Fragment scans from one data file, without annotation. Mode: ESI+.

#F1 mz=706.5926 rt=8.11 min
strong (>30%): 184.0728
medium (5-30%): 185.0766

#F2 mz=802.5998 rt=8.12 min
strong (>30%): 184.0729
medium (5-30%): 758.5619 787.1126 222.8056 231.2058 188.1985 108.8874

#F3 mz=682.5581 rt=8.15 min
strong (>30%): 264.2675 643.1918 329.2220 274.7800 94.0874 148.1894 160.8339 87.0901 58.9950 59.9954

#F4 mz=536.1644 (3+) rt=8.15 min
strong (>30%): 262.2519 518.4905 299.0601
medium (5-30%): 503.1048 415.0376 500.4801 488.4843 280.2639 519.1404 262.2777 359.0260 1373.3700 239.0956 536.1695 281.0500
weak (<5%): 910.8344 167.0551 635.1860 504.7577 250.2522 578.5194 266.9369

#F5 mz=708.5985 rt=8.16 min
strong (>30%): 184.0728 185.0766
medium (5-30%): 186.0777
weak (<5%): 647.3065 120.9662 547.6046 91.9787 369.7229 117.0422 299.8810 90.0210

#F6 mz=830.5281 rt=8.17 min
strong (>30%): 184.0730
medium (5-30%): 647.4951 732.5424 451.2868 283.7634 771.4843 821.9756 530.4428 215.9392 146.9811 138.1142

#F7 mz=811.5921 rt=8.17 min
strong (>30%): 184.0725 186.0773
medium (5-30%): 185.0764 207.9970 181.0343 767.8132 734.5153 109.1318 97.8549 82.8795

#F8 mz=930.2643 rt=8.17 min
strong (>30%): 653.5477
medium (5-30%): 357.0659 832.0421 320.8848 461.8798 780.0701 328.3302 162.0244 84.1203

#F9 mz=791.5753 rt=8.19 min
strong (>30%): 184.0728 650.5216
medium (5-30%): 185.0759 606.5402
weak (<5%): 649.5138 341.9466 62.0509 63.0930

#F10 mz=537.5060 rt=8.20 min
strong (>30%): 263.2549 262.2520 504.1080 300.0624
medium (5-30%): 522.7670 462.4990 471.6528 79.0553

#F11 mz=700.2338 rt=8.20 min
strong (>30%): 264.2675 520.5073
medium (5-30%): 682.5596 502.4966 282.2784 252.2678 355.0693
weak (<5%): 504.5109 490.4941 429.0840 256.2622 371.1012 359.0279 299.0596 247.2414 236.2373 445.1233 444.3268 66.0660 285.0081

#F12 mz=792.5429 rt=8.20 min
strong (>30%): 184.0728
medium (5-30%): 185.0764 651.5237 650.5089
weak (<5%): 186.0774 218.2149 587.5655 114.8422 123.0309 64.0292 65.0484

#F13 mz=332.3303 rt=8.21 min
strong (>30%): 332.3298 149.0592
medium (5-30%): 240.1263 191.9175 69.9163 98.9831 116.0261 225.9560

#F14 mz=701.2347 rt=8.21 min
strong (>30%): 264.2674 265.2706 521.5112 683.5618
medium (5-30%): 503.5007 356.0737 520.5101 355.0668 283.2805 282.2792 253.2719 505.5140 502.4995 285.0100 372.1023 252.2668
weak (<5%): 685.8435 73.0465 103.9405 594.5681 299.0613 442.4690

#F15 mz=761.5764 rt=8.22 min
strong (>30%): 184.0728 185.0764
medium (5-30%): 186.0772 761.5769
weak (<5%): 187.0805 86.0962 347.0183 305.1014

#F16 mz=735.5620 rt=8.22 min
strong (>30%): 184.0725 185.0757
medium (5-30%): 186.0779 735.5574 447.3750 365.2240 463.2464 56.0629 164.9003
weak (<5%): 54.0696

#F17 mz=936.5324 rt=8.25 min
strong (>30%): 653.5482
medium (5-30%): 521.1062 775.4794 242.0326 374.7498 213.9272 88.0883

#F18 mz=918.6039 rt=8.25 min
strong (>30%): 641.5430
medium (5-30%): 402.3542 469.0667 543.4923 429.9995 257.9622

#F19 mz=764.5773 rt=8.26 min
strong (>30%): 184.0728
medium (5-30%): 579.5275 764.5736 623.4919 751.8618 702.6205 608.0977
weak (<5%): 678.5879 253.0581 479.6595 190.9850 135.9191 64.0082 60.0325

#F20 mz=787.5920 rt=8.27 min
strong (>30%): 184.0728 185.0767 186.0772
medium (5-30%): 400.4081 787.5883 119.9881 157.1943 342.8804 94.0719 54.9341

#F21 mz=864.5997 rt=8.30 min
strong (>30%): 587.5361
medium (5-30%): 504.6831 205.8991 95.0402 259.2315 86.8665

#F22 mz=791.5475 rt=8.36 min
strong (>30%): 184.0732 606.5392
medium (5-30%): 714.1471 195.2173 202.8518

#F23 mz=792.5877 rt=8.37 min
strong (>30%): 184.0728
medium (5-30%): 792.5875
weak (<5%): 86.0961

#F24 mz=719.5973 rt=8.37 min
strong (>30%): 184.0724
medium (5-30%): 185.0771 186.0777 430.3459 453.7414 500.5549 166.1685 173.9119 378.2964 103.0881

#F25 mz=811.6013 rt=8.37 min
strong (>30%): 184.0728
medium (5-30%): 207.9977 185.0765 487.5255 669.8380 526.8345 402.6575 64.9847

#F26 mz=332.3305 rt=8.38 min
strong (>30%): 332.3297 149.0597
medium (5-30%): 91.2927 203.1271 78.7840 59.8456 57.4442 50.1753 50.3338 78.3042 80.6155

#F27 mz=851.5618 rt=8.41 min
strong (>30%): 591.5294
medium (5-30%): 483.8406 842.9360 493.4628 204.0125 150.0969

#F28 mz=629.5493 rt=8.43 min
strong (>30%): 629.5473 499.5639 281.2813 54.0629

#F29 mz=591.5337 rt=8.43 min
strong (>30%): 591.5308 356.1233 108.9957 113.9872 531.5811 92.1119 75.8867 65.0133

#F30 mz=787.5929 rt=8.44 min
strong (>30%): 184.0728 185.0766
medium (5-30%): 186.0776 787.5951 584.0767
weak (<5%): 66.8909 74.0442

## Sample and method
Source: Homo sapiens
Mass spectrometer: Thermo Q Exactive Orbitrap
Strain: CWR22res
Extract: butanol-methanol 1:1
Genotype: empty vector control
Material: prostate cancer cells
Sample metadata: chromatography: Reversed phase; Acquity CSH C18 (100 x 2.1mm, 1.7um); condition: CWR22res_EV
Title: THEM6-mediated lipid remodelling sustains stress resistance in cancer (Part 3)
Accession: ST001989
